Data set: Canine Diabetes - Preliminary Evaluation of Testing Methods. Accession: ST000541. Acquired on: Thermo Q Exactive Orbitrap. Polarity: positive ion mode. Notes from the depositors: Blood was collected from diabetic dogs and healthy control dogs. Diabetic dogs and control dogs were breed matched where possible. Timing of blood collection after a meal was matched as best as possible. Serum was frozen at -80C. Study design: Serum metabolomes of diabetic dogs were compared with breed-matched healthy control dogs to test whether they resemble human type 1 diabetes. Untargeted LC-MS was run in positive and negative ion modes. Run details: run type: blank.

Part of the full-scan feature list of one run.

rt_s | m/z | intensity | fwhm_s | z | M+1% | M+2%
35 | 128.0191 | 6.0e6 | 2 | 1 | 11 | 14
35 | 102.0338 | 3.6e6 | 3 | - | - | -
35 | 102.9702 | 3.4e6 | 3 | - | - | -
35 | 167.0125 | 3.4e6 | 4 | 1 | 5 | 3
35 | 81.5206 | 2.9e6 | 2 | - | - | -
35 | 84.9596 | 2.7e6 | 3 | - | - | -
35 | 151.0349 | 2.6e6 | 2 | 1 | 11 | 15
35 | 110.0086 | 2.2e6 | 2 | 1 | 12 | 14
35 | 184.9851 | 2.1e6 | 3 | 1 | 6 | 39
35 | 118.9839 | 2.1e6 | 2 | - | - | -
35 | 105.0032 | 1.4e6 | 2 | 1 | 13 | 15
35 | 130.9652 | 1.3e6 | 3 | - | - | -
35 | 190.9788 | 1.2e6 | 2 | - | - | -
35 | 171.9915 | 1.1e6 | 3 | - | - | -
35 | 146.0295 | 1.1e6 | 2 | 1 | 8 | 14
35 | 118.9425 | 1.1e6 | 15 | - | - | -
35 | 163.0454 | 9.3e5 | 2 | - | - | -
35 | 111.0391 | 8.9e5 | 3 | - | - | -
35 | 169.9599 | 8.2e5 | 2 | 1 | 17 | 67
35 | 192.9758 | 7.5e5 | 2 | 1 | 17 | 68
35 | 173.0297 | 7.1e5 | 2 | - | - | -
35 | 169.0454 | 6.0e5 | 2 | - | - | -
35 | 90.5258 | 2.7e7 | 3 | - | - | -
35 | 99.5311 | 1.2e7 | 3 | 1 | 1 | 3
35 | 141.9584 | 8.1e6 | 26 | 1 | 2 | 6
35 | 79.0179 | 7.9e6 | 3 | - | - | -
35 | 122.0191 | 5.9e6 | 2 | 1 | 2 | -
35 | 150.0139 | 5.3e6 | 2 | 1 | 4 | -
35 | 70.0126 | 2.8e6 | 2 | - | - | -
35 | 149.9525 | 2.8e6 | 2 | - | - | -
35 | 132.0034 | 2.7e6 | 2 | 1 | 4 | -
35 | 145.0350 | 2.5e6 | 2 | 1 | 5 | 4
35 | 82.5371 | 2.3e6 | 2 | - | - | -
35 | 126.9980 | 2.0e6 | 2 | - | - | -
35 | 91.0274 | 1.9e6 | 3 | - | - | -
35 | 99.0032 | 1.7e6 | 2 | - | - | -
35 | 151.9494 | 1.6e6 | 2 | 1 | 13 | 65
35 | 167.9630 | 1.5e6 | 2 | - | - | -
35 | 109.9785 | 9.7e5 | 2 | - | - | -
35 | 140.0296 | 8.1e5 | 2 | - | - | -
35 | 159.9688 | 5.1e6 | 26 | - | - | -
35 | 97.0284 | 8.1e5 | 4 | - | - | -
35 | 100.0327 | 8.0e5 | 3 | - | - | -
36 | 144.9819 | 1.2e6 | 2 | - | - | -
36 | 136.9530 | 7.8e5 | 15 | - | - | -
38 | 140.0680 | 2.5e6 | 4 | 1 | 5 | -
38 | 152.9469 | 7.9e5 | 3 | - | - | -
39 | 165.0883 | 6.5e5 | 3 | 1 | 9 | -
39 | 90.9766 | 1.3e7 | 2 | 1 | 1 | -
39 | 226.9508 | 1.1e7 | 2 | 1 | 3 | 1
39 | 158.9636 | 8.4e6 | 2 | - | - | -
39 | 82.0264 | 2.8e6 | 2 | 1 | 2 | -
39 | 294.9382 | 1.3e6 | 2 | 1 | 5 | -
39 | 362.9253 | 1.2e6 | 2 | 1 | 6 | -
39 | 220.9340 | 9.4e5 | 2 | - | - | -
39 | 430.9129 | 8.2e5 | 2 | 1 | 6 | -
39 | 242.9248 | 6.9e5 | 1 | - | - | -
39 | 288.9211 | 6.3e5 | 2 | - | - | -
39 | 156.0419 | 1.2e6 | 3 | - | - | -
41 | 274.9310 | 2.0e6 | 2 | - | - | -
41 | 175.4703 | 1.2e6 | 3 | 2 | 19 | -
41 | 269.9757 | 3.3e6 | 2 | - | - | -
41 | 136.4818 | 2.0e6 | 3 | - | - | -
41 | 175.1187 | 6.4e5 | 2 | - | - | -
41 | 232.9342 | 6.2e5 | 2 | 2 | 30 | -
41 | 145.4870 | 2.6e6 | 2 | - | - | -
41 | 147.9896 | 1.6e6 | 3 | - | - | -
41 | 294.9052 | 1.5e6 | 2 | - | - | -
41 | 193.9456 | 9.3e5 | 2 | 2 | 21 | -
42 | 118.0861 | 3.4e6 | 6 | 1 | 5 | -
42 | 329.9422 | 9.9e5 | 2 | 1 | 22 | 14
42 | 156.9950 | 1.2e6 | 2 | 2 | 10 | -
44 | 113.9636 | 6.2e5 | 240 | - | - | -
45 | 98.5121 | 1.1e6 | 2 | - | - | -
56 | 127.0727 | 1.3e6 | 2 | - | - | -
60 | 127.0752 | 8.8e5 | 167 | - | - | -
75 | 139.9820 | 1.1e6 | 348 | - | - | -
77 | 102.0338 | 1.7e6 | 67 | - | - | -
87 | 129.0519 | 1.1e6 | 3 | 1 | 4 | -
95 | 171.0136 | 7.3e5 | 3 | - | - | -
136 | 84.0808 | 7.3e5 | 4 | 1 | 7 | -
152 | 118.9425 | 1.1e6 | 300 | - | - | -
248 | 79.0179 | 3.2e6 | 319 | - | - | -
278 | 136.9530 | 9.8e5 | 294 | - | - | -
299 | 116.9661 | 7.5e5 | 254 | - | - | -
305 | 102.9702 | 2.5e6 | 241 | - | - | -
309 | 120.9807 | 1.4e6 | 227 | - | - | -
310 | 84.9597 | 1.4e6 | 259 | - | - | -
316 | 148.9756 | 1.4e6 | 231 | - | - | -
317 | 130.9651 | 8.6e5 | 243 | - | - | -
365 | 157.0833 | 8.4e5 | 4 | 1 | 6 | -
374 | 102.1275 | 6.9e5 | 11 | 1 | 8 | -
387 | 162.9977 | 6.6e5 | 127 | - | - | -
388 | 157.0832 | 1.6e6 | 4 | 1 | 6 | -
396 | 194.1171 | 1.5e6 | 17 | - | - | -
398 | 217.1042 | 7.5e5 | 2 | 1 | 9 | -
398 | 195.1219 | 6.3e5 | 2 | 1 | 7 | -
401 | 89.5066 | 6.3e5 | 11 | - | - | -
401 | 81.5205 | 3.7e6 | 36 | - | - | -
404 | 158.9610 | 1.2e6 | 208 | - | - | -
407 | 81.5204 | 3.8e6 | 4 | - | - | -
409 | 135.1013 | 1.5e6 | 2 | 1 | 7 | -
409 | 157.0832 | 1.5e6 | 2 | 1 | 6 | -
411 | 81.5204 | 4.3e6 | 9 | - | - | -
417 | 81.5204 | 4.4e6 | 2 | - | - | -
418 | 89.5066 | 7.3e5 | 17 | - | - | -
421 | 81.5204 | 4.6e6 | 2 | - | - | -
422 | 81.5204 | 4.7e6 | 2 | - | - | -
423 | 81.5204 | 5.0e6 | 2 | - | - | -
424 | 114.0912 | 1.7e6 | 3 | 1 | 9 | -
426 | 81.5204 | 4.9e6 | 1 | - | - | -
428 | 81.5204 | 5.1e6 | 2 | - | - | -
429 | 81.5204 | 5.1e6 | 1 | - | - | -
431 | 81.5204 | 5.1e6 | 2 | - | - | -
434 | 81.5204 | 5.3e6 | 2 | - | - | -
434 | 89.5066 | 8.8e5 | 22 | - | - | -
438 | 81.5204 | 5.6e6 | 7 | - | - | -
439 | 145.0349 | 1.4e6 | 211 | - | - | -
440 | 150.1274 | 2.3e6 | 4 | 1 | 12 | -
440 | 98.5120 | 3.8e6 | 514 | - | - | -
441 | 192.1378 | 5.9e5 | 4 | 1 | 13 | -
444 | 90.5258 | 1.8e7 | 349 | - | - | -
444 | 70.0125 | 1.0e6 | 168 | - | - | -
445 | 81.5204 | 5.9e6 | 4 | - | - | -
446 | 89.5066 | 9.4e5 | 6 | - | - | -
446 | 113.0959 | 6.7e5 | 2 | 1 | 8 | -
450 | 89.5066 | 9.2e5 | 3 | - | - | -
452 | 89.5066 | 9.5e5 | 5 | - | - | -
454 | 91.0273 | 1.3e6 | 325 | - | - | -
454 | 149.1169 | 1.7e6 | 9 | - | - | -
455 | 171.0987 | 2.7e6 | 10 | - | - | -
459 | 215.1249 | 6.0e5 | 5 | 1 | 10 | -
462 | 81.5204 | 6.7e6 | 17 | - | - | -
463 | 89.5066 | 1.1e6 | 13 | - | - | -
468 | 171.9925 | 7.3e5 | 310 | - | - | -
469 | 158.0960 | 6.4e5 | 3 | - | - | -
469 | 130.1588 | 1.1e6 | 3 | 1 | 9 | -
476 | 216.1377 | 9.7e5 | 2 | 1 | 17 | -
476 | 89.5066 | 1.1e6 | 6 | - | - | -
480 | 89.5066 | 1.1e6 | 4 | - | - | -
484 | 89.5066 | 1.1e6 | 3 | - | - | -
485 | 89.5066 | 1.1e6 | 3 | - | - | -
489 | 89.5066 | 1.1e6 | 2 | - | - | -
490 | 89.5066 | 1.2e6 | 3 | - | - | -
493 | 89.5066 | 1.2e6 | 3 | - | - | -
498 | 89.5066 | 1.2e6 | 3 | - | - | -
499 | 89.5066 | 1.2e6 | 2 | - | - | -
499 | 199.9870 | 9.1e5 | 246 | - | - | -
506 | 70.0124 | 9.6e5 | 95 | - | - | -
507 | 109.1011 | 2.8e6 | 2 | 1 | 9 | -
507 | 127.1115 | 1.5e6 | 2 | 1 | 10 | -
507 | 89.5066 | 1.2e6 | 6 | - | - | -
509 | 89.5066 | 1.2e6 | 1 | - | - | -
510 | 89.5066 | 1.2e6 | 1 | - | - | -
511 | 89.5066 | 1.2e6 | 1 | - | - | -
514 | 89.5066 | 1.1e6 | 2 | - | - | -
514 | 148.0515 | 7.0e5 | 3 | - | - | -
516 | 89.5066 | 1.2e6 | 2 | - | - | -
516 | 82.0220 | 6.0e5 | 1 | - | - | -
516 | 89.5066 | 1.2e6 | 1 | - | - | -
518 | 89.5066 | 1.2e6 | 2 | - | - | -
519 | 82.0221 | 6.0e5 | 5 | - | - | -
520 | 89.5066 | 1.2e6 | 1 | - | - | -
521 | 89.5066 | 1.3e6 | 1 | - | - | -
521 | 167.0827 | 1.5e7 | 2 | 1 | 6 | -
521 | 189.0646 | 1.7e6 | 2 | 1 | 8 | -
521 | 139.0516 | 7.7e5 | 2 | - | - | -
522 | 89.5066 | 1.2e6 | 1 | - | - | -
523 | 363.2366 | 7.1e5 | 3 | 1 | 19 | 2
523 | 89.5066 | 1.2e6 | 1 | - | - | -
526 | 185.1144 | 1.3e7 | 4 | 1 | 8 | 1
526 | 89.5066 | 1.3e6 | 3 | - | - | -
526 | 107.0701 | 1.2e6 | 3 | 1 | 5 | -
526 | 142.0699 | 1.1e6 | 3 | - | - | -
526 | 139.0176 | 8.6e5 | 305 | - | - | -
526 | 163.1325 | 1.1e7 | 3 | 1 | 9 | 1
526 | 180.1590 | 1.4e6 | 3 | 1 | 8 | -
527 | 167.0124 | 6.1e6 | 381 | - | - | -
528 | 89.5066 | 1.2e6 | 2 | - | - | -
530 | 89.5066 | 1.2e6 | 2 | - | - | -
531 | 82.0221 | 6.0e5 | 8 | - | - | -
532 | 89.5066 | 1.2e6 | 1 | - | - | -
533 | 89.5066 | 1.2e6 | 1 | - | - | -
534 | 89.5066 | 1.2e6 | 1 | - | - | -
535 | 239.0883 | 1.8e6 | 3 | 1 | 11 | 2
535 | 89.5066 | 1.2e6 | 1 | - | - | -
536 | 89.5066 | 1.3e6 | 1 | - | - | -
536 | 82.0221 | 5.9e5 | 2 | - | - | -
537 | 89.5066 | 1.3e6 | 1 | - | - | -
538 | 82.0221 | 6.1e5 | 1 | - | - | -
539 | 89.5066 | 1.3e6 | 1 | - | - | -
540 | 82.0220 | 6.3e5 | 2 | - | - | -
541 | 89.5066 | 1.3e6 | 4 | - | - | -
543 | 82.0220 | 6.0e5 | 1 | - | - | -
545 | 89.5066 | 1.3e6 | 2 | - | - | -
547 | 82.0221 | 6.3e5 | 9 | - | - | -
547 | 104.0300 | 1.6e6 | 321 | - | - | -
547 | 89.5066 | 1.4e6 | 2 | - | - | -
547 | 81.5204 | 9.7e6 | 231 | - | - | -
549 | 89.5066 | 1.3e6 | 1 | - | - | -
550 | 89.5066 | 1.3e6 | 1 | - | - | -
551 | 89.5066 | 1.3e6 | 2 | - | - | -
553 | 89.5066 | 1.2e6 | 1 | - | - | -
553 | 171.1011 | 6.2e5 | 3 | 1 | 10 | -
553 | 155.0594 | 1.9e6 | 2 | 2 | 14 | -
555 | 89.5066 | 1.2e6 | 1 | - | - | -
556 | 89.5066 | 1.3e6 | 1 | - | - | -
559 | 183.0776 | 8.4e5 | 2 | 1 | 8 | -
559 | 89.5066 | 1.3e6 | 2 | - | - | -
561 | 208.1538 | 9.3e5 | 3 | 1 | 11 | -
561 | 213.1091 | 3.9e6 | 3 | 1 | 12 | -
561 | 191.1272 | 3.5e6 | 3 | 1 | 10 | 1
561 | 101.0599 | 1.2e6 | 4 | - | - | -
561 | 89.5066 | 1.4e6 | 2 | - | - | -
564 | 89.5066 | 1.3e6 | 3 | - | - | -
567 | 89.5066 | 1.4e6 | 3 | - | - | -
567 | 82.0221 | 5.9e5 | 3 | - | - | -
568 | 89.5066 | 1.3e6 | 3 | - | - | -
571 | 89.5066 | 1.4e6 | 2 | - | - | -
571 | 82.0221 | 6.4e5 | 10 | - | - | -
575 | 89.5066 | 1.4e6 | 4 | - | - | -
577 | 89.5066 | 1.3e6 | 1 | - | - | -
578 | 89.5066 | 1.3e6 | 1 | - | - | -
580 | 111.0389 | 7.1e6 | 286 | - | - | -
580 | 89.5066 | 1.4e6 | 2 | - | - | -
580 | 111.5406 | 6.5e5 | 249 | - | - | -
585 | 89.5066 | 1.3e6 | 1 | - | - | -
586 | 233.0777 | 1.2e6 | 2 | 1 | 15 | -
586 | 89.5066 | 1.3e6 | 2 | - | - | -
588 | 89.5066 | 1.4e6 | 2 | - | - | -
590 | 82.0221 | 6.2e5 | 4 | - | - | -
592 | 70.0124 | 7.1e5 | 19 | - | - | -
593 | 89.5066 | 1.4e6 | 6 | - | - | -
596 | 89.5066 | 1.3e6 | 2 | - | - | -
596 | 89.5066 | 1.3e6 | 1 | - | - | -
599 | 89.5066 | 1.4e6 | 2 | - | - | -
601 | 89.5066 | 1.3e6 | 2 | - | - | -
602 | 89.5066 | 1.3e6 | 2 | - | - | -
606 | 89.5066 | 1.4e6 | 6 | - | - | -
608 | 102.0338 | 6.4e7 | 326 | 1 | 0 | -
610 | 70.0125 | 6.8e5 | 11 | - | - | -
610 | 82.0221 | 6.2e5 | 19 | - | - | -
610 | 213.1456 | 5.9e5 | 3 | 1 | 10 | -
614 | 89.5066 | 1.3e6 | 5 | - | - | -
614 | 82.0221 | 6.1e5 | 5 | - | - | -
621 | 70.0124 | 6.5e5 | 7 | - | - | -
621 | 89.5066 | 1.2e6 | 2 | - | - | -
623 | 89.5066 | 1.1e6 | 3 | - | - | -
626 | 89.5066 | 1.1e6 | 1 | - | - | -
627 | 89.5066 | 1.2e6 | 2 | - | - | -
628 | 427.2655 | 1.4e6 | 2 | 1 | 25 | 4
628 | 208.0388 | 8.3e5 | 328 | - | - | -
628 | 405.2834 | 6.5e5 | 2 | 1 | 24 | -
628 | 70.0124 | 6.6e5 | 4 | - | - | -
629 | 89.5066 | 1.1e6 | 1 | - | - | -
633 | 244.1900 | 2.2e6 | 2 | 1 | 14 | -
633 | 226.1794 | 7.6e5 | 2 | 1 | 13 | -
633 | 266.1718 | 6.5e5 | 2 | 1 | 15 | -
634 | 89.5066 | 1.1e6 | 6 | - | - | -
635 | 427.2654 | 2.1e6 | 2 | 1 | 22 | 4
637 | 227.1634 | 1.2e6 | 2 | 1 | 16 | -
638 | 90.5067 | 6.8e5 | 3 | - | - | -
642 | 102.5351 | 5.5e6 | 325 | - | - | -
642 | 89.5066 | 1.1e6 | 5 | - | - | -
643 | 70.0124 | 6.6e5 | 27 | - | - | -
644 | 89.5066 | 1.1e6 | 2 | - | - | -
646 | 89.5066 | 1.1e6 | 1 | - | - | -
646 | 90.5067 | 7.4e5 | 9 | - | - | -
647 | 89.5066 | 1.0e6 | 2 | - | - | -
649 | 89.5066 | 1.1e6 | 3 | - | - | -
649 | 90.5067 | 7.4e5 | 2 | - | - | -
651 | 246.2420 | 1.3e6 | 2 | 1 | 15 | -
651 | 89.5066 | 9.8e5 | 1 | - | - | -
653 | 89.5066 | 1.0e6 | 2 | - | - | -
654 | 90.5067 | 7.8e5 | 5 | - | - | -
657 | 331.2468 | 4.6e6 | 2 | 1 | 21 | 3
657 | 226.1269 | 2.1e6 | 2 | 2 | 28 | -
657 | 295.2259 | 1.9e6 | 2 | 1 | 21 | 2
657 | 140.0679 | 1.7e6 | 27 | 1 | 5 | -
657 | 353.2288 | 1.3e6 | 2 | 1 | 19 | 4
657 | 205.6137 | 9.0e5 | 2 | 2 | 23 | -
657 | 313.2364 | 6.9e5 | 2 | 1 | 20 | -
659 | 90.5067 | 8.5e5 | 5 | - | - | -
660 | 89.5066 | 1.0e6 | 3 | - | - | -
662 | 90.5067 | 8.6e5 | 2 | - | - | -
662 | 89.5066 | 1.1e6 | 1 | - | - | -
662 | 261.1090 | 9.8e5 | 3 | 1 | 15 | -
663 | 405.2835 | 6.7e5 | 4 | 1 | 26 | 5
664 | 427.2656 | 1.5e6 | 4 | - | - | -
664 | 331.2468 | 6.3e6 | 2 | 1 | 19 | 3
664 | 226.1269 | 1.8e6 | 2 | 2 | 24 | -
664 | 353.2288 | 1.7e6 | 2 | 1 | 20 | 3
664 | 205.6137 | 9.7e5 | 2 | 2 | 24 | -
664 | 313.2364 | 9.0e5 | 2 | 1 | 21 | -
664 | 295.2259 | 6.0e5 | 2 | 1 | 22 | -
664 | 192.1378 | 7.1e5 | 3 | 1 | 15 | -
665 | 89.5066 | 1.1e6 | 2 | - | - | -
667 | 82.0221 | 5.9e5 | 2 | - | - | -
670 | 123.0487 | 1.4e6 | 248 | - | - | -
670 | 89.5066 | 1.1e6 | 5 | - | - | -
670 | 90.5067 | 1.0e6 | 8 | - | - | -
670 | 102.5322 | 7.7e5 | 340 | - | - | -
671 | 90.5067 | 9.9e5 | 3 | - | - | -
674 | 89.5066 | 1.1e6 | 2 | - | - | -
674 | 89.5066 | 1.2e6 | 1 | - | - | -
676 | 90.5067 | 1.1e6 | 4 | - | - | -
676 | 89.5066 | 1.0e6 | 2 | - | - | -
679 | 89.5066 | 1.1e6 | 1 | - | - | -
679 | 250.1769 | 9.0e6 | 15 | 1 | 14 | -
679 | 229.1986 | 1.5e6 | 14 | - | - | -
679 | 158.1536 | 1.4e6 | 2 | 1 | 9 | -
680 | 228.1952 | 1.1e7 | 14 | - | - | -
681 | 89.5066 | 1.1e6 | 2 | - | - | -
682 | 89.5066 | 1.0e6 | 1 | - | - | -
683 | 89.5066 | 1.1e6 | 1 | - | - | -
685 | 89.5066 | 1.1e6 | 2 | - | - | -
686 | 89.5066 | 1.1e6 | 1 | - | - | -
687 | 279.0926 | 2.0e6 | 2 | 1 | 20 | 2
687 | 301.0744 | 6.4e5 | 2 | 1 | 18 | -
687 | 89.5066 | 1.0e6 | 1 | - | - | -
688 | 122.5469 | 1.3e7 | 260 | - | - | -
690 | 89.5066 | 1.2e6 | 2 | - | - | -
693 | 89.5066 | 1.2e6 | 3 | - | - | -
694 | 94.0450 | 1.8e6 | 336 | - | - | -
698 | 295.2258 | 1.0e6 | 3 | 1 | 19 | -
699 | 205.6137 | 1.8e6 | 4 | 2 | 21 | -
699 | 331.2467 | 5.4e6 | 4 | 1 | 20 | 3
699 | 353.2287 | 1.6e6 | 3 | 1 | 21 | -
699 | 313.2362 | 8.5e5 | 4 | 1 | 18 | -
700 | 89.5066 | 1.2e6 | 2 | - | - | -
703 | 89.5066 | 1.3e6 | 3 | - | - | -
705 | 89.5066 | 1.4e6 | 2 | - | - | -
707 | 89.5066 | 1.5e6 | 2 | - | - | -
709 | 89.5066 | 1.4e6 | 3 | - | - | -
709 | 91.5044 | 7.1e5 | 12 | - | - | -
712 | 89.5066 | 1.4e6 | 3 | - | - | -
715 | 89.5066 | 1.4e6 | 3 | - | - | -
717 | 89.5066 | 1.4e6 | 1 | - | - | -
719 | 89.5066 | 1.4e6 | 1 | - | - | -
720 | 89.5066 | 1.5e6 | 1 | - | - | -
722 | 89.5066 | 1.4e6 | 2 | - | - | -
723 | 274.2731 | 7.3e6 | 2 | 1 | 18 | -
725 | 89.5066 | 1.6e6 | 4 | - | - | -
726 | 230.2471 | 8.1e5 | 2 | 1 | 16 | -
727 | 277.1790 | 1.5e6 | 2 | 1 | 17 | -
730 | 89.5066 | 1.5e6 | 1 | - | - | -
730 | 311.1842 | 2.3e6 | 2 | 1 | 19 | 3
730 | 89.5065 | 1.6e6 | 1 | - | - | -
731 | 89.5066 | 1.6e6 | 1 | - | - | -
731 | 171.1374 | 7.8e5 | 3 | 1 | 11 | -
737 | 89.5066 | 1.7e6 | 3 | - | - | -
739 | 91.5044 | 1.0e6 | 27 | - | - | -
741 | 129.1272 | 8.6e5 | 2 | 1 | 8 | -
742 | 89.5066 | 1.8e6 | 1 | - | - | -
744 | 223.0958 | 7.2e5 | 3 | 1 | 15 | -
744 | 177.0541 | 7.7e5 | 3 | 1 | 12 | -
745 | 354.2838 | 1.6e6 | 2 | 1 | 19 | 3
746 | 89.5066 | 1.8e6 | 4 | - | - | -
748 | 89.5066 | 1.9e6 | 3 | - | - | -
750 | 89.5065 | 1.6e6 | 1 | - | - | -
753 | 89.5066 | 1.9e6 | 3 | - | - | -
754 | 199.1687 | 1.0e6 | 3 | 1 | 13 | -
754 | 209.1531 | 9.0e5 | 3 | 1 | 16 | -
756 | 89.5066 | 1.8e6 | 2 | - | - | -
756 | 179.1062 | 1.3e6 | 3 | 1 | 13 | -
758 | 89.5066 | 1.9e6 | 2 | - | - | -
760 | 89.5066 | 2.0e6 | 3 | - | - | -
762 | 89.5065 | 1.9e6 | 1 | - | - | -
764 | 89.5066 | 2.0e6 | 2 | - | - | -
766 | 89.5066 | 1.8e6 | 1 | - | - | -
766 | 295.1895 | 7.6e6 | 2 | 1 | 19 | 2
766 | 208.0982 | 1.6e6 | 2 | 2 | 21 | -
767 | 89.5066 | 2.0e6 | 3 | - | - | -
770 | 89.5065 | 2.0e6 | 1 | - | - | -
770 | 89.0081 | 6.1e5 | 4 | - | - | -
774 | 89.5066 | 2.1e6 | 4 | - | - | -
777 | 299.2571 | 2.4e6 | 2 | 1 | 19 | 2
777 | 219.1374 | 1.1e6 | 2 | 2 | 25 | -
777 | 281.2466 | 9.6e5 | 2 | 1 | 19 | -
777 | 317.2676 | 7.3e5 | 2 | 1 | 23 | -
777 | 228.1237 | 8.1e5 | 2 | 2 | 22 | -
777 | 255.1923 | 6.1e5 | 2 | 1 | 16 | -
778 | 89.5065 | 2.0e6 | 1 | - | - | -
780 | 89.5066 | 2.0e6 | 5 | - | - | -
781 | 110.5219 | 1.6e6 | 195 | - | - | -
784 | 89.5065 | 2.1e6 | 1 | - | - | -
785 | 209.1530 | 1.1e6 | 2 | 1 | 15 | -
785 | 89.0081 | 6.2e5 | 2 | - | - | -
786 | 89.5066 | 2.0e6 | 2 | - | - | -
786 | 91.5044 | 1.5e6 | 47 | - | - | -
786 | 89.0081 | 6.4e5 | 1 | - | - | -
788 | 81.5204 | 3.7e6 | 18 | - | - | -
788 | 89.5065 | 2.0e6 | 2 | - | - | -
788 | 239.1270 | 1.1e6 | 2 | 1 | 15 | -
788 | 89.0080 | 6.5e5 | 2 | - | - | -
789 | 89.5065 | 2.1e6 | 1 | - | - | -
789 | 313.2339 | 6.1e5 | 6 | 1 | 19 | -
789 | 228.2679 | 7.1e5 | 6 | 1 | 17 | -
790 | 89.5066 | 2.1e6 | 3 | - | - | -
791 | 183.0800 | 2.9e6 | 3 | 1 | 15 | -
